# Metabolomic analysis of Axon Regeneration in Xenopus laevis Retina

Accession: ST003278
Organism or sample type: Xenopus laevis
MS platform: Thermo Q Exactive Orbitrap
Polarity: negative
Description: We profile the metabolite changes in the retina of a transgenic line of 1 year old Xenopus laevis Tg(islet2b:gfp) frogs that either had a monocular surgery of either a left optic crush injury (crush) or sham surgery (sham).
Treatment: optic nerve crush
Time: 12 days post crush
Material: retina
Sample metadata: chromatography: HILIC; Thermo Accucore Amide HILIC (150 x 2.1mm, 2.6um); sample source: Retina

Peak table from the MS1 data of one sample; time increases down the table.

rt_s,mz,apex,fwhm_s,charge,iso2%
218,257.0527,7.0e4,24,-,-
218,116.0205,6.3e4,7,-,-
218,162.0858,5.9e4,20,-,-
218,126.0298,5.7e4,19,-,-
219,192.9282,2.1e5,8,-,-
219,203.9466,1.1e5,12,-,-
219,225.7955,7.9e4,6,-,-
219,311.1687,6.1e4,10,-,-
220,157.8701,1.7e5,14,-,-
220,223.7980,1.2e5,8,-,-
220,180.8128,1.1e5,9,-,-
220,166.8323,7.2e4,9,-,-
220,173.1075,6.4e4,9,-,-
220,144.8931,6.0e4,7,-,-
222,107.9926,2.3e5,66,-,-
223,261.1437,7.1e4,8,-,-
223,152.9245,6.9e4,8,-,-
224,157.8716,2.8e5,13,-,-
224,526.2940,1.6e5,29,-,-
224,138.9792,1.1e5,21,-,-
224,182.9878,8.0e4,8,-,-
225,87.7160,1.1e5,57,-,-
225,789.4365,7.6e4,14,-,-
225,720.3824,4.6e4,9,-,-
226,159.0653,1.6e5,29,-,-
226,87.7173,1.3e5,35,-,-
226,131.0702,8.8e4,44,-,-
226,157.0097,6.6e4,6,-,-
226,194.0663,5.7e4,12,-,-
227,92.9735,2.4e5,137,-,-
227,149.0233,7.0e4,32,-,-
228,789.4502,1.1e5,18,-,-
228,87.7171,1.1e5,34,-,-
228,129.0182,9.4e4,45,-,-
228,906.5299,6.3e4,14,-,-
229,87.7188,1.2e5,19,-,-
229,245.9471,9.4e4,40,-,-
230,588.3311,4.2e5,16,-,-
230,878.4984,3.4e5,14,1,-
230,478.2940,3.0e5,7,-,-
230,68.0375,2.1e5,6,-,-
230,614.3475,1.5e5,16,1,-
230,107.0223,1.0e5,9,-,-
230,452.2782,8.8e4,13,-,-
231,450.2628,8.2e4,9,-,-
231,169.9911,4.9e4,14,-,-
232,209.0562,9.4e4,22,-,-
232,115.0025,5.8e4,12,-,-
233,103.0136,3.2e5,108,-,-
233,102.0184,8.8e4,26,-,-
233,134.0460,6.4e4,10,-,-
233,146.0448,6.2e4,14,-,-
234,309.1014,1.7e5,19,-,-
234,565.3340,1.2e5,24,-,-
234,590.3468,8.4e4,19,-,-
235,87.0074,3.4e5,92,-,-
235,90.5180,1.2e5,25,-,-
236,156.0555,1.4e5,7,-,-
236,81.9769,4.5e4,6,-,-
237,564.3308,3.6e5,9,-,-
237,68.0375,2.2e5,4,-,-
237,172.0830,1.7e5,5,-,-
237,880.5133,1.3e5,5,-,-
237,589.3343,1.2e5,26,-,-
237,93.0092,7.7e4,8,-,-
237,615.3504,6.5e4,6,-,-
240,552.3308,7.3e4,17,-,-
240,881.5164,6.3e4,7,-,-
240,171.1018,5.2e4,6,-,-
241,90.9096,1.5e5,28,-,-
241,98.0234,1.4e5,30,-,-
241,293.1145,7.3e4,4,-,-
242,90.9522,9.5e4,24,-,-
242,160.0220,9.5e4,52,-,-
242,325.1843,4.8e4,16,-,-
244,193.8148,3.0e5,8,-,-
244,140.9850,2.7e5,13,-,-
244,115.0389,2.4e5,81,-,-
244,311.9747,1.0e5,70,-,-
244,175.0603,5.9e4,13,-,-
244,157.0097,5.6e4,16,-,-
245,182.0218,1.8e5,12,-,-
245,789.4792,1.1e5,7,-,-
245,90.5186,9.5e4,8,-,-
245,130.9825,7.3e4,15,-,-
245,961.3818,4.8e4,4,-,-
245,145.0132,4.7e4,12,-,-
246,128.9584,3.1e5,63,-,-
246,267.0735,2.0e5,14,-,-
246,160.9751,1.3e5,27,-,-
246,542.3371,1.2e5,17,-,-
246,119.9927,7.8e4,14,-,-
247,90.9906,3.2e5,8,-,-
247,91.0185,2.4e5,17,-,-
247,91.0717,1.3e5,29,-,-
247,162.0858,5.9e4,23,-,-
248,166.0170,4.3e5,4,-,-
248,186.0181,3.7e5,4,-,-
248,167.8358,3.6e5,3,-,-
248,91.0256,3.3e5,6,-,-
248,90.9864,3.3e5,8,-,-
248,92.0084,3.3e5,23,-,-
248,169.8327,2.6e5,6,-,-
248,134.8935,2.3e5,4,-,-
248,153.8676,1.7e5,7,-,-
248,116.9273,1.3e5,7,-,-
248,143.0339,1.3e5,49,-,-
248,173.0812,8.0e4,58,-,-
248,91.4911,7.9e4,19,-,-
248,161.0711,7.0e4,21,-,-
250,90.9791,2.9e5,9,-,-
250,105.9592,7.4e4,21,-,-
251,189.8574,3.7e5,4,-,-
251,172.8670,3.2e5,12,-,-
251,191.9311,2.6e5,7,-,-
251,126.8798,1.5e5,8,-,-
251,159.9784,1.0e5,30,-,-
251,177.8647,8.9e4,6,-,-
252,71.0125,4.4e5,40,-,-
252,138.8590,3.9e5,7,-,-
252,172.0831,3.9e5,10,-,-
252,192.9282,3.4e5,10,-,-
252,249.9416,3.1e5,5,-,-
252,160.9533,1.7e5,8,-,-
252,142.8956,1.1e5,15,-,-
252,144.9423,9.9e4,7,-,-
252,127.0138,9.9e4,62,-,-
252,157.8704,9.3e4,16,-,-
252,225.8969,6.8e4,5,-,-
252,145.0132,6.5e4,8,-,-
252,223.7980,5.2e4,4,-,-
253,188.9324,4.1e5,10,-,-
253,232.1088,3.6e5,10,-,-
253,155.8732,2.7e5,12,-,-
253,260.1404,2.7e5,10,-,-
253,203.9466,2.4e5,13,-,-
253,145.9407,2.2e5,14,-,-
253,219.0901,1.4e5,13,-,-
253,172.9933,1.2e5,22,-,-
253,215.8680,1.2e5,9,-,-
253,205.8414,6.8e4,8,-,-
253,589.3336,5.9e4,6,-,-
254,84.0077,4.4e5,15,-,-
254,203.7984,3.0e5,8,-,-
254,191.9282,2.1e5,7,-,-
254,156.0557,2.0e5,7,-,-
254,181.0359,1.5e5,13,-,-
254,87.7172,1.2e5,28,-,-
254,789.4515,1.1e5,7,-,-
254,157.8714,1.0e5,14,-,-
255,91.0146,4.4e5,10,-,-
255,123.9009,3.4e5,13,-,-
255,172.0836,2.8e5,12,-,-
255,125.0232,2.8e5,70,-,-
255,182.8959,2.3e5,9,-,-
255,125.8991,1.7e5,9,-,-
255,187.9280,1.1e5,8,-,-
255,206.9439,9.3e4,7,-,-
255,174.0876,6.0e4,30,-,-
256,90.9780,2.2e5,13,-,-
256,125.8981,8.7e4,19,-,-
256,178.8332,6.0e4,13,-,-
257,91.0254,4.2e5,7,-,-
257,602.3022,3.2e5,12,1,-
257,90.9788,3.0e5,6,-,-
257,179.9020,2.3e5,19,-,-
257,91.0262,2.0e5,9,-,-
257,556.3175,1.9e5,13,-,-
257,297.9589,1.1e5,43,-,-
257,992.4892,8.4e4,8,-,-
257,157.0497,8.1e4,47,-,-
258,156.0557,2.6e5,4,-,-
258,172.0911,2.6e5,18,-,-
258,87.7193,1.3e5,38,-,-
258,161.8489,1.3e5,7,-,-
258,172.0924,9.6e4,6,-,-
258,182.9878,8.7e4,7,-,-
258,181.8991,8.4e4,17,-,-
258,208.8366,8.2e4,12,-,-
258,195.8162,7.5e4,7,-,-
258,169.8731,6.3e4,9,-,-
259,158.0813,9.4e4,50,-,-
259,130.0499,8.7e4,24,-,-
259,119.9927,5.9e4,19,-,-
259,161.0711,5.5e4,12,-,-
260,99.0074,3.4e5,76,-,-
260,127.0389,1.8e5,43,-,-
260,94.9893,1.6e5,36,-,-
260,126.9792,1.5e5,22,-,-
260,138.0185,1.3e5,31,-,-
260,137.0233,8.9e4,68,-,-
260,103.0024,8.5e4,12,-,-
260,138.9199,7.3e4,10,-,-
261,148.9487,1.4e5,15,-,-
261,101.0231,1.2e5,18,-,-
261,311.9747,9.4e4,8,-,-
261,528.2862,8.5e4,12,-,-
261,530.3020,8.4e4,19,-,-
262,186.0180,1.2e5,14,-,-
262,87.7217,1.1e5,27,-,-
262,293.1143,9.5e4,23,-,-
263,178.9765,1.1e5,19,-,-
263,129.9933,1.1e5,10,-,-
263,175.0604,9.8e4,9,-,-
263,162.8410,8.2e4,4,-,-
263,197.8005,7.9e4,15,-,-
263,196.8421,6.4e4,15,-,-
263,164.9264,6.1e4,6,-,-
264,184.0738,3.4e5,4,-,-
264,253.8266,2.0e5,15,-,-
264,256.8219,1.8e5,17,-,-
264,113.0232,1.5e5,53,-,-
264,258.8188,1.4e5,15,-,-
264,219.8449,8.7e4,18,-,-
264,134.0461,6.0e4,10,-,-
265,130.9562,9.0e4,17,-,-
267,91.4903,8.9e4,18,-,-
267,133.0396,7.3e4,15,-,-
267,179.8406,7.0e4,12,-,-
268,176.0420,2.9e5,15,-,-
268,235.0833,2.8e5,12,-,-
268,197.8122,2.5e5,31,-,-
268,186.0709,2.5e5,13,-,-
268,236.0957,2.4e5,6,-,-
268,250.1115,2.4e5,10,-,-
268,258.0464,2.1e5,13,-,-
268,222.0799,2.1e5,7,-,-
268,381.1601,1.9e5,25,-,-
268,166.0170,1.7e5,14,-,-
268,215.8680,1.6e5,7,-,-
268,87.7192,1.3e5,44,-,-
268,297.8690,1.0e5,20,-,-
268,209.0611,1.0e5,6,-,-
268,102.9555,9.9e4,17,-,-
268,138.9793,8.5e4,27,-,-
268,217.8651,8.3e4,13,-,-
268,252.1085,8.3e4,14,-,-
268,170.8324,6.8e4,15,-,-
269,203.7985,3.5e5,25,-,-
269,570.2842,1.2e5,19,-,-
269,171.8311,8.5e4,6,-,-
270,91.0184,3.1e5,7,-,-
270,169.8327,2.9e5,19,-,-
270,212.9787,2.2e5,14,-,-
270,98.0234,1.4e5,34,-,-
270,261.8130,1.4e5,17,-,-
270,156.0556,1.3e5,16,-,-
270,228.9938,1.1e5,14,-,-
270,789.4693,9.9e4,24,-,-
271,90.9924,3.6e5,7,-,-
271,92.0084,3.3e5,5,-,-
271,174.0449,3.3e5,14,-,-
271,195.8051,1.9e5,9,-,-
271,121.0283,1.5e5,17,-,-
271,91.0952,1.5e5,15,-,-
271,789.4889,1.3e5,17,-,-
272,164.1014,2.6e5,21,-,-
272,164.8386,1.1e5,5,-,-
272,90.9679,1.0e5,113,-,-
272,133.0132,7.8e4,35,-,-
272,90.9145,7.7e4,22,-,-
272,421.2265,7.0e4,7,-,-
272,157.0495,6.9e4,12,-,-
272,245.9472,6.2e4,9,-,-
273,159.8442,2.9e5,24,-,-
273,167.8358,2.9e5,20,-,-
273,131.0702,1.2e5,21,-,-
273,128.9318,1.1e5,40,-,-
273,87.7234,1.1e5,26,-,-
273,129.0294,9.6e4,61,-,-
274,164.9264,9.5e4,16,-,-
274,175.0604,8.4e4,23,-,-
274,311.9746,6.7e4,12,-,-
275,132.9223,3.3e5,6,-,-
275,499.7232,1.1e5,8,-,-
276,90.9866,3.8e5,7,-,-
276,124.9902,1.4e5,13,-,-
276,91.0276,1.2e5,4,-,-
276,72.9918,3.8e4,6,-,-
277,154.8677,2.4e5,14,-,-
277,91.4906,1.4e5,14,-,-
277,90.5178,1.4e5,10,-,-
277,83.0237,1.2e5,19,-,-
277,213.8793,1.1e5,15,-,-
277,87.7199,9.1e4,42,-,-
277,169.8344,8.5e4,13,-,-
277,153.8701,8.5e4,12,-,-
277,134.0461,7.1e4,16,-,-
278,182.0217,1.2e5,22,-,-
278,138.8890,6.9e4,13,-,-
279,171.8597,3.0e5,9,-,-
279,140.9850,2.8e5,26,-,-
279,172.8417,2.1e5,16,-,-
279,151.8731,9.8e4,14,-,-
279,165.8935,8.8e4,13,-,-
279,252.1087,5.9e4,15,-,-
280,181.8886,3.6e5,8,-,-
280,99.9245,3.6e5,6,-,-
280,163.8965,2.2e5,14,-,-
280,177.8440,2.1e5,9,-,-
280,174.8387,2.1e5,8,-,-
280,307.9900,2.0e5,6,-,-
280,131.9145,1.9e5,9,-,-
280,130.0135,1.8e5,18,-,-
280,116.9196,1.7e5,6,-,-
280,156.8648,1.5e5,13,-,-
280,173.9254,1.4e5,10,-,-
280,180.8916,1.2e5,12,-,-
280,160.9174,1.2e5,6,-,-
280,150.8885,1.2e5,9,-,-
280,190.9205,8.9e4,9,-,-
280,133.9224,7.4e4,5,-,-
280,497.7263,7.2e4,13,-,-
280,879.1739,6.9e4,10,-,-
281,142.9279,2.8e5,7,-,-
281,137.8908,2.2e5,8,-,-
281,117.9275,1.8e5,13,-,-
281,90.5182,1.0e5,32,-,-
281,297.9590,8.6e4,14,-,-
281,114.9328,7.7e4,4,-,-
282,192.9279,7.1e4,17,-,-
283,121.0131,2.2e5,27,-,-
283,119.0338,1.6e5,75,-,-
283,91.0273,1.2e5,12,-,-
284,174.9553,4.1e5,32,-,-
284,173.0843,3.8e5,22,-,-
284,223.8491,3.7e5,5,-,-
284,203.8438,3.1e5,4,-,-
284,157.8618,3.1e5,17,-,-
284,145.9407,2.8e5,13,-,-
284,161.8489,2.5e5,5,-,-
284,91.0183,2.3e5,13,-,-
284,265.8510,1.2e5,8,-,-
284,169.8732,9.2e4,17,-,-
285,441.6813,2.6e5,4,-,-
285,163.8460,2.5e5,7,-,-
285,126.8799,1.7e5,10,-,-
285,179.9020,1.6e5,13,-,-
285,437.6872,1.5e5,3,-,-
285,203.9466,1.3e5,18,-,-
285,613.3345,1.0e5,9,-,-
285,187.1063,1.0e5,8,-,-
285,96.9589,9.3e4,9,-,-
285,299.8661,9.2e4,12,-,-
285,178.9766,6.5e4,12,-,-
286,439.6841,2.1e5,4,-,-
286,443.6781,8.9e4,6,-,-
286,413.6498,8.2e4,7,-,-
287,172.0831,1.4e5,17,-,-
287,538.3154,9.2e4,8,-,-
287,221.8002,8.0e4,8,-,-
287,157.8707,7.1e4,12,-,-
287,206.9440,6.9e4,9,-,-
287,129.0182,4.8e4,8,-,-
287,193.9262,4.4e4,8,-,-
289,138.8591,3.9e5,7,-,-
289,524.2784,3.3e5,9,1,-
289,612.3310,3.0e5,9,-,-
289,189.8574,2.5e5,9,-,-
289,125.8991,1.9e5,10,-,-
289,197.8019,1.5e5,16,-,-
289,540.3310,1.4e5,9,-,-
289,223.7982,1.0e5,6,-,-
289,135.9700,9.9e4,18,-,-
289,181.0805,8.3e4,69,-,-
289,297.8690,8.1e4,13,-,-
289,87.7233,8.0e4,5,-,-
289,168.9886,8.0e4,8,-,-
289,184.8858,7.0e4,10,-,-
289,206.0124,6.8e4,8,-,-
289,168.8747,6.6e4,9,-,-
289,498.2627,5.3e4,5,-,-
290,142.8956,7.6e4,14,-,-
290,293.1759,5.2e4,8,-,-
291,155.8732,2.4e5,10,-,-
291,125.8980,1.6e5,9,-,-
291,157.8715,9.1e4,7,-,-
291,87.7246,5.8e4,9,-,-
292,187.8603,3.8e5,9,-,-
293,163.8386,3.8e5,13,-,-
293,128.8770,1.3e5,10,-,-
293,162.8350,9.9e4,14,-,-
293,156.0558,9.8e4,14,-,-
293,411.6529,5.0e4,14,-,-
293,238.8580,5.0e4,7,-,-
293,267.8480,4.3e4,20,-,-
293,219.0902,3.9e4,9,-,-
295,789.4901,6.6e4,16,-,-
296,91.0187,1.5e5,4,-,-
296,469.7126,5.7e4,8,-,-
297,87.7201,5.6e4,6,-,-
297,91.4904,4.4e4,30,-,-
297,182.9880,2.7e4,9,-,-
297,162.8415,2.5e4,8,-,-
297,157.0498,2.4e4,7,-,-
298,82.9529,4.1e5,10,-,-
298,186.1031,3.8e5,8,-,-
298,197.8024,1.3e5,8,-,-
298,155.8732,1.1e5,4,-,-
298,499.7232,8.3e4,4,-,-
